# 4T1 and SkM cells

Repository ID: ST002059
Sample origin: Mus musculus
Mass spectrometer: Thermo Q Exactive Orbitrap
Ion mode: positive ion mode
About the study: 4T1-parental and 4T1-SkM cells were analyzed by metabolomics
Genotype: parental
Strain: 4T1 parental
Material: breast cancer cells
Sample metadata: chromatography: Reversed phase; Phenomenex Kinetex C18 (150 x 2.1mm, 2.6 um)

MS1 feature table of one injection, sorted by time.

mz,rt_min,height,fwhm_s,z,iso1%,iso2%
531.291,2.67,2.0e3,3,-,-,-
102.077,2.67,1.6e3,15,-,-,-
98.060,2.67,1.5e3,9,-,-,-
126.093,2.67,1.4e3,5,-,-,-
105.042,2.68,4.4e5,5,-,-,-
90.977,2.68,6.5e4,4,-,-,-
122.924,2.68,2.7e4,4,-,-,-
79.990,2.68,2.6e4,5,-,-,-
106.951,2.68,2.6e4,4,-,-,-
88.112,2.68,2.4e4,15,-,-,-
132.003,2.68,1.4e4,5,-,-,-
258.899,2.68,1.2e4,7,-,-,-
94.065,2.68,1.1e4,10,-,-,-
174.938,2.68,1.0e4,4,-,-,-
158.964,2.68,9.5e3,7,-,-,-
190.912,2.68,9.4e3,4,-,-,-
164.143,2.68,8.8e3,12,-,-,-
443.334,2.68,8.7e3,4,-,-,-
304.300,2.68,8.1e3,26,-,-,-
96.922,2.68,8.1e3,6,-,-,-
377.326,2.68,7.8e3,4,1,25,-
74.071,2.68,7.8e3,12,-,-,-
368.425,2.68,4.6e3,3,-,-,-
140.068,2.68,4.1e3,5,-,-,-
232.896,2.68,3.9e3,8,-,-,-
137.107,2.68,3.6e3,14,-,-,-
85.067,2.68,3.2e3,29,-,-,-
410.848,2.68,2.8e3,8,-,-,-
81.988,2.68,2.8e3,14,-,-,-
108.949,2.68,2.7e3,7,-,-,-
256.152,2.68,2.7e3,11,-,-,-
492.302,2.68,2.5e3,3,-,-,-
459.307,2.68,2.5e3,3,-,-,-
202.086,2.68,2.5e3,66,-,-,-
462.861,2.68,2.4e3,6,-,-,-
291.193,2.68,2.1e3,8,-,-,-
361.274,2.68,2.0e3,5,-,-,-
199.991,2.68,1.8e3,5,-,-,-
84.911,2.68,1.6e3,3,-,-,-
190.159,2.68,1.6e3,6,-,-,-
877.534,2.68,1.6e3,5,-,-,-
133.105,2.68,1.5e3,12,-,-,-
171.077,2.68,1.5e3,6,-,-,-
140.996,2.68,1.3e3,2,-,-,-
242.925,2.68,1.2e4,10,-,-,-
399.308,2.68,4.2e3,4,-,-,-
261.131,2.68,4.0e3,4,-,-,-
355.282,2.68,3.5e3,8,-,-,-
744.589,2.68,2.7e3,43,-,-,-
83.039,2.68,1.6e3,9,-,-,-
216.986,2.68,1.5e3,5,-,-,-
125.084,2.69,6.3e3,3,-,-,-
90.507,2.69,5.3e3,14,-,-,-
195.123,2.69,4.4e3,34,-,-,-
277.105,2.69,2.2e3,14,-,-,-
125.107,2.69,2.2e3,18,-,-,-
149.082,2.69,1.4e3,6,-,-,-
114.030,2.70,1.6e3,16,-,-,-
155.154,2.71,5.9e3,10,-,-,-
305.303,2.71,3.1e3,20,-,-,-
203.934,2.71,2.6e3,20,-,-,-
144.102,2.71,2.2e3,11,-,-,-
159.028,2.71,2.1e3,18,-,-,-
829.716,2.71,1.6e3,9,-,-,-
246.243,2.71,1.5e3,10,-,-,-
84.057,2.72,2.7e4,18,-,-,-
125.084,2.73,7.6e3,4,-,-,-
333.203,2.73,2.9e3,6,-,-,-
172.956,2.73,2.2e3,16,-,-,-
160.097,2.73,2.0e3,33,-,-,-
666.603,2.73,1.9e3,14,-,-,-
253.178,2.73,1.8e3,10,-,-,-
89.115,2.73,1.7e3,4,-,-,-
141.139,2.73,1.5e3,6,-,-,-
91.006,2.73,9.7e3,19,-,-,-
718.574,2.73,2.1e3,10,-,-,-
165.983,2.73,2.0e3,29,-,-,-
136.076,2.73,1.7e3,33,-,-,-
332.331,2.74,2.1e3,30,-,-,-
149.107,2.74,1.5e3,4,-,-,-
176.143,2.75,4.3e3,20,-,-,-
224.992,2.75,3.3e3,10,-,-,-
195.088,2.75,2.4e3,37,-,-,-
130.522,2.75,2.3e3,9,-,-,-
128.082,2.75,2.1e3,7,-,-,-
414.215,2.75,1.8e3,7,-,-,-
111.055,2.75,1.6e3,7,-,-,-
152.057,2.75,1.6e3,6,-,-,-
126.094,2.75,1.6e3,5,-,-,-
216.923,2.75,1.5e3,5,-,-,-
375.214,2.76,3.1e4,4,-,-,-
814.687,2.76,5.6e3,21,-,-,-
148.112,2.76,4.8e3,5,-,-,-
134.096,2.76,3.0e3,8,-,-,-
556.303,2.76,2.6e3,3,-,-,-
138.103,2.76,2.5e3,51,-,-,-
218.108,2.76,2.1e3,8,-,-,-
335.219,2.76,1.9e3,19,-,-,-
169.170,2.76,1.6e3,6,-,-,-
145.122,2.76,1.5e3,4,-,-,-
838.628,2.76,1.5e3,8,-,-,-
192.138,2.76,1.4e3,4,-,-,-
224.988,2.77,9.0e3,12,-,-,-
732.608,2.77,2.8e3,11,-,-,-
272.222,2.77,2.0e3,8,-,-,-
270.279,2.78,3.5e3,2,-,-,-
142.967,2.78,3.1e3,31,-,-,-
112.519,2.78,2.8e3,8,-,-,-
584.473,2.78,2.6e3,6,-,-,-
258.279,2.78,2.4e3,27,-,-,-
194.118,2.78,2.1e3,10,-,-,-
124.039,2.78,2.1e3,6,-,-,-
628.499,2.78,2.0e3,6,-,-,-
168.077,2.78,2.0e3,33,-,-,-
128.143,2.78,1.7e3,10,-,-,-
83.081,2.78,1.6e3,9,-,-,-
140.991,2.78,1.5e3,5,-,-,-
165.139,2.79,1.4e3,3,-,-,-
528.308,2.79,3.0e4,5,1,32,-
256.263,2.79,2.7e4,2,1,14,-
146.118,2.79,6.9e3,2,-,-,-
200.071,2.79,6.5e3,29,-,-,-
318.300,2.79,5.5e3,11,1,32,-
540.446,2.79,4.8e3,4,-,-,-
154.142,2.79,4.6e3,13,-,-,-
121.040,2.79,3.0e3,10,-,-,-
162.907,2.79,2.9e3,9,-,-,-
194.096,2.79,2.6e3,21,-,-,-
808.582,2.79,2.6e3,32,1,76,-
160.133,2.79,2.1e3,12,-,-,-
105.104,2.79,2.0e3,3,-,-,-
770.605,2.79,2.0e3,21,-,-,-
482.324,2.79,1.8e3,3,-,-,-
133.105,2.79,1.8e3,11,-,-,-
745.593,2.79,1.8e3,9,-,-,-
452.833,2.79,1.6e3,5,-,-,-
98.961,2.79,1.5e3,14,-,-,-
227.154,2.79,1.5e3,6,-,-,-
260.897,2.79,1.4e3,5,-,-,-
274.274,2.79,1.4e3,6,-,-,-
496.420,2.80,4.6e3,5,-,-,-
496.339,2.80,3.3e3,17,-,-,-
550.290,2.80,2.6e3,6,-,-,-
199.991,2.80,2.2e3,11,-,-,-
297.242,2.80,1.8e3,8,-,-,-
225.992,2.80,1.8e3,12,-,-,-
231.928,2.80,1.7e3,4,-,-,-
364.357,2.80,1.7e3,5,-,-,-
457.350,2.81,4.6e3,3,-,-,-
198.017,2.81,2.7e3,17,-,-,-
185.092,2.81,2.3e3,7,-,-,-
479.393,2.81,1.8e3,5,-,-,-
128.082,2.81,1.7e3,4,-,-,-
282.279,2.82,1.8e4,3,1,16,-
452.394,2.82,4.4e3,6,1,28,-
408.368,2.82,3.6e3,6,-,-,-
267.268,2.82,3.4e3,5,-,-,-
435.368,2.82,2.2e3,8,-,-,-
188.164,2.82,2.0e3,6,-,-,-
286.906,2.83,1.4e3,5,-,-,-
130.086,2.84,8.1e3,36,-,-,-
93.057,2.84,4.8e3,37,-,-,-
335.198,2.84,4.2e3,5,-,-,-
151.097,2.84,4.0e3,7,-,-,-
473.251,2.84,2.9e3,18,-,-,-
457.276,2.84,2.7e3,10,-,-,-
307.188,2.84,2.6e3,6,-,-,-
413.323,2.84,2.4e3,9,-,-,-
112.519,2.84,2.3e3,7,-,-,-
183.020,2.84,2.0e3,6,-,-,-
127.050,2.84,1.5e3,16,-,-,-
84.057,2.85,2.4e4,3,-,-,-
140.986,2.85,1.2e4,18,-,-,-
107.070,2.85,8.1e3,80,-,-,-
287.140,2.85,4.5e3,13,-,-,-
89.060,2.85,3.1e3,7,-,-,-
122.547,2.85,2.4e3,14,-,-,-
556.442,2.85,2.4e3,12,-,-,-
369.297,2.85,2.1e3,10,-,-,-
177.952,2.85,2.1e3,6,-,-,-
355.321,2.85,1.9e3,8,-,-,-
312.326,2.85,1.8e3,7,-,-,-
133.076,2.85,1.8e3,7,-,-,-
83.039,2.85,1.7e3,12,-,-,-
182.009,2.85,1.6e3,3,-,-,-
83.083,2.85,1.5e3,7,-,-,-
211.123,2.85,1.5e3,12,-,-,-
171.076,2.85,1.5e3,9,-,-,-
110.522,2.85,1.4e3,4,-,-,-
151.087,2.85,1.3e3,6,-,-,-
478.292,2.85,2.2e3,8,-,-,-
145.170,2.85,1.7e3,6,-,-,-
228.958,2.85,1.6e3,4,-,-,-
453.343,2.85,1.5e3,6,-,-,-
156.138,2.85,1.4e3,7,-,-,-
116.071,2.86,5.2e3,39,-,-,-
342.337,2.86,4.6e3,9,-,-,-
364.357,2.86,2.4e3,13,-,-,-
81.988,2.86,2.0e3,4,-,-,-
105.104,2.86,1.9e3,5,-,-,-
182.022,2.86,1.9e3,10,-,-,-
174.149,2.86,1.7e3,10,-,-,-
333.203,2.86,1.5e3,10,-,-,-
281.165,2.87,6.0e3,5,1,22,-
391.341,2.87,5.2e3,4,-,-,-
328.167,2.87,2.1e3,13,-,-,-
214.150,2.87,2.1e3,10,-,-,-
114.128,2.87,2.0e3,7,-,-,-
377.326,2.87,1.8e3,6,-,-,-
182.018,2.87,1.7e3,4,-,-,-
88.087,2.87,1.7e3,4,-,-,-
327.933,2.87,1.7e3,7,-,-,-
230.140,2.87,1.7e3,10,-,-,-
814.629,2.87,1.6e3,4,-,-,-
877.534,2.87,1.6e3,5,-,-,-
284.295,2.87,1.6e3,4,-,-,-
102.075,2.88,2.8e4,4,-,-,-
226.180,2.88,2.5e4,3,1,17,-
173.133,2.88,6.1e3,2,-,-,-
191.143,2.88,3.9e3,2,-,-,-
105.954,2.88,3.2e3,7,-,-,-
254.190,2.88,2.6e3,24,-,-,-
135.117,2.88,1.7e3,8,-,-,-
366.373,2.89,2.3e4,4,1,27,-
393.206,2.89,1.6e4,2,-,-,-
209.154,2.89,1.1e4,2,-,-,-
133.033,2.89,5.8e3,9,-,-,-
354.337,2.89,3.6e3,2,-,-,-
209.177,2.89,3.0e3,5,-,-,-
336.326,2.89,2.2e3,9,-,-,-
84.911,2.89,2.0e3,4,-,-,-
144.081,2.89,2.0e3,6,-,-,-
152.017,2.89,2.0e3,4,-,-,-
353.121,2.89,1.6e3,6,-,-,-
83.085,2.89,1.6e3,9,-,-,-
137.115,2.89,1.4e3,4,-,-,-
145.979,2.89,1.4e3,7,-,-,-
296.295,2.89,1.4e3,4,-,-,-
103.087,2.89,1.4e3,6,-,-,-
453.167,2.90,2.4e3,20,-,-,-
158.118,2.90,1.8e3,7,-,-,-
175.002,2.90,1.7e3,5,-,-,-
152.057,2.90,1.5e3,6,-,-,-
84.057,2.91,2.0e4,5,-,-,-
85.040,2.91,9.3e3,2,-,-,-
89.079,2.91,2.7e3,18,-,-,-
167.101,2.91,2.2e3,11,-,-,-
126.093,2.91,2.1e3,8,-,-,-
171.186,2.91,1.8e3,5,-,-,-
421.352,2.91,1.3e3,10,-,-,-
382.316,2.92,2.1e3,6,-,-,-
570.457,2.92,1.8e3,6,-,-,-
135.067,2.92,1.7e3,9,-,-,-
277.105,2.92,1.7e3,10,-,-,-
211.169,2.93,3.8e3,3,-,-,-
228.196,2.94,5.0e4,3,1,14,-
244.191,2.94,2.8e4,2,1,12,-
226.180,2.94,2.0e4,2,-,-,-
209.154,2.94,8.2e3,2,-,-,-
198.185,2.94,5.3e3,2,-,-,-
193.159,2.94,2.2e3,5,-,-,-
138.066,2.94,1.4e3,3,-,-,-
127.123,2.96,2.9e3,20,-,-,-
133.033,2.96,2.4e3,4,-,-,-
185.092,2.96,1.6e3,7,-,-,-
128.143,2.96,1.6e3,16,-,-,-
130.065,2.96,1.5e3,7,-,-,-
247.166,2.96,2.3e3,20,-,-,-
100.076,2.97,5.2e4,46,-,-,-
90.977,2.97,4.3e4,3,-,-,-
74.060,2.97,2.8e4,80,-,-,-
86.096,2.97,2.7e4,6,-,-,-
122.924,2.97,2.2e4,17,-,-,-
84.057,2.97,2.1e4,12,1,6,-
106.951,2.97,2.1e4,5,-,-,-
88.112,2.97,2.1e4,4,-,-,-
108.081,2.97,1.7e4,5,-,-,-
94.065,2.97,1.6e4,4,-,-,-
475.325,2.97,1.3e4,7,-,-,-
112.896,2.97,1.1e4,3,-,-,-
156.042,2.97,1.0e4,6,-,-,-
96.922,2.97,9.3e3,3,-,-,-
116.107,2.97,9.1e3,17,-,-,-
376.218,2.97,8.4e3,11,-,-,-
174.938,2.97,8.0e3,3,-,-,-
360.244,2.97,6.7e3,17,-,-,-
82.945,2.97,4.6e3,5,-,-,-
264.844,2.97,4.5e3,2,-,-,-
114.893,2.97,3.9e3,4,-,-,-
248.870,2.97,3.8e3,7,-,-,-
273.167,2.97,3.1e3,11,-,-,-
394.874,2.97,2.9e3,28,-,-,-
321.146,2.97,2.8e3,36,-,-,-
98.919,2.97,2.5e3,6,-,-,-
337.143,2.97,2.3e3,43,-,-,-
307.188,2.97,2.2e3,6,-,-,-
199.991,2.97,2.2e3,6,-,-,-
89.071,2.97,2.1e3,19,-,-,-
323.162,2.97,1.9e3,10,-,-,-
99.092,2.97,1.8e3,8,-,-,-
114.128,2.97,1.8e3,8,-,-,-
283.263,2.97,1.7e3,17,-,-,-
717.452,2.97,1.7e3,4,-,-,-
108.949,2.97,1.7e3,5,-,-,-
130.123,2.97,1.7e3,4,-,-,-
216.986,2.97,1.6e3,6,-,-,-
129.139,2.97,1.4e3,5,-,-,-
118.123,2.98,4.6e3,3,-,-,-
133.105,2.98,2.4e3,7,-,-,-
98.079,2.98,2.2e3,7,-,-,-
186.185,2.98,2.2e3,29,-,-,-
259.152,2.98,2.2e3,5,-,-,-
206.886,2.98,2.1e3,4,-,-,-
255.232,2.98,1.7e3,6,-,-,-
234.894,2.98,1.5e3,7,-,-,-
102.075,3.00,3.4e4,3,-,-,-
100.039,3.00,2.6e3,17,-,-,-
227.154,3.00,1.9e3,6,-,-,-
478.835,3.00,1.6e3,6,-,-,-
359.240,3.01,3.0e4,8,-,-,-
491.299,3.01,1.1e4,5,1,29,-
85.040,3.01,3.3e3,4,-,-,-
377.212,3.01,2.7e3,9,-,-,-
378.900,3.01,2.5e3,19,-,-,-
218.108,3.01,2.5e3,8,-,-,-
133.033,3.01,2.3e3,6,-,-,-
453.343,3.01,1.4e3,5,-,-,-
227.175,3.02,5.7e3,6,-,-,-
457.277,3.02,3.7e3,9,-,-,-
234.170,3.02,3.2e3,8,-,-,-
111.055,3.02,1.5e3,18,-,-,-
111.066,3.02,1.4e3,5,-,-,-
305.172,3.02,1.4e3,4,-,-,-
91.006,3.02,7.3e3,8,-,-,-
178.036,3.02,2.2e3,5,-,-,-
165.114,3.02,1.9e3,7,-,-,-
239.118,3.02,1.7e3,27,-,-,-
355.322,3.02,1.7e3,3,-,-,-
378.321,3.03,2.7e4,12,1,20,-
184.112,3.03,7.4e3,49,-,-,-
384.347,3.03,4.8e3,3,-,-,-
115.087,3.03,4.1e3,10,-,-,-
328.321,3.03,4.1e3,3,-,-,-
410.848,3.03,3.1e3,18,-,-,-
127.050,3.03,2.5e3,5,-,-,-
207.124,3.03,2.3e3,13,-,-,-
240.232,3.03,2.1e3,12,-,-,-
149.082,3.03,2.0e3,17,-,-,-
301.141,3.03,1.5e3,9,-,-,-
137.116,3.03,1.5e3,6,-,-,-
414.215,3.03,1.4e3,4,-,-,-
123.100,3.03,1.3e3,5,-,-,-
128.107,3.04,6.5e3,59,-,-,-
210.087,3.04,2.2e3,39,-,-,-
132.066,3.04,2.1e3,13,-,-,-
147.977,3.04,1.9e3,22,-,-,-
135.067,3.04,1.4e3,7,-,-,-
152.057,3.04,1.4e3,4,-,-,-
90.507,3.05,4.5e3,5,-,-,-
126.094,3.05,2.4e3,10,-,-,-
140.991,3.05,1.9e3,9,-,-,-
409.183,3.06,3.7e4,2,1,20,18
172.115,3.06,9.6e3,2,-,-,-
171.186,3.06,1.6e3,16,-,-,-
192.138,3.06,1.5e3,10,-,-,-
204.087,3.06,1.5e3,3,-,-,-
140.082,3.07,2.9e4,2,-,-,-
179.093,3.07,1.6e4,2,-,-,-
471.105,3.07,6.0e3,2,-,-,-
116.053,3.07,1.4e3,5,-,-,-
215.089,3.07,1.4e3,3,-,-,-
168.077,3.07,2.2e3,28,-,-,-
213.160,3.08,2.4e3,33,-,-,-
151.087,3.08,1.7e3,19,-,-,-
108.949,3.08,1.6e3,11,-,-,-
233.111,3.09,4.3e3,28,-,-,-
167.101,3.09,2.0e3,10,-,-,-
783.569,3.09,1.6e3,10,-,-,-
332.964,3.09,1.5e3,11,-,-,-
111.522,3.10,4.0e3,5,-,-,-
87.092,3.10,1.9e3,6,-,-,-
106.086,3.10,1.6e3,5,-,-,-
217.985,3.10,1.4e3,6,-,-,-
274.873,3.11,6.6e3,9,-,-,-
166.989,3.11,1.6e3,6,-,-,-
198.017,3.11,1.6e3,11,-,-,-
182.018,3.11,1.5e3,7,-,-,-
353.121,3.11,1.3e3,4,-,-,-
158.154,3.12,1.1e5,91,-,-,-
422.347,3.12,9.5e3,5,1,31,-
86.060,3.12,5.3e3,16,-,-,-
155.154,3.12,5.0e3,10,-,-,-
336.326,3.12,4.4e3,4,-,-,-
279.159,3.12,4.1e3,7,-,-,-
150.113,3.12,2.9e3,3,-,-,-
145.979,3.12,2.6e3,3,-,-,-
103.069,3.12,2.6e3,5,-,-,-
98.919,3.12,2.1e3,13,-,-,-
175.002,3.12,2.0e3,16,-,-,-
556.442,3.12,1.9e3,10,-,-,-
